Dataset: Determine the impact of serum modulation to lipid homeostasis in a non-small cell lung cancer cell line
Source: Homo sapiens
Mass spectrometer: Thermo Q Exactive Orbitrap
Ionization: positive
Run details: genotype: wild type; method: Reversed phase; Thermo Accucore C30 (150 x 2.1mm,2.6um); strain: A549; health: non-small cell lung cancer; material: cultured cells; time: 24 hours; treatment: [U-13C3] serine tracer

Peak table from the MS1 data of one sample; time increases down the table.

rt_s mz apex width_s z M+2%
135 332.170 3.4e5 25 - -
135 386.217 3.1e5 26 - -
135 300.180 3.1e5 25 - -
135 276.144 2.9e5 22 - -
135 258.169 2.7e5 25 - -
135 269.099 2.4e5 18 - -
135 451.230 2.3e5 23 - -
135 315.180 2.3e5 27 - -
135 364.196 2.2e5 29 - -
135 497.235 2.1e5 25 - -
135 367.136 2.1e5 18 - -
135 415.230 2.1e5 22 - -
135 427.193 2.0e5 21 - -
135 391.172 1.9e5 20 - -
135 406.207 1.7e5 25 - -
135 223.133 1.7e5 32 - -
135 479.225 1.6e5 23 - -
135 264.144 1.5e5 22 - -
135 555.278 1.5e5 28 - -
135 418.206 1.4e5 22 - -
135 287.149 1.4e5 27 - -
135 247.173 1.4e5 20 - -
135 245.138 1.4e5 26 - -
135 256.154 1.4e5 22 - -
135 525.266 1.3e5 15 - -
135 223.094 1.2e5 17 - -
135 338.217 1.2e5 22 - -
135 350.180 1.2e5 15 - -
135 530.296 1.1e5 11 - -
135 273.133 1.1e5 12 - -
135 393.231 1.1e5 23 - -
135 246.133 1.1e5 15 - -
135 351.177 6.9e5 20 - -
135 267.120 6.7e5 20 - -
135 411.199 5.7e5 20 - -
135 439.230 5.5e5 23 - -
135 395.204 4.9e5 24 - -
135 309.167 4.8e5 19 - -
135 269.136 4.6e5 16 - -
135 409.183 4.3e5 21 - -
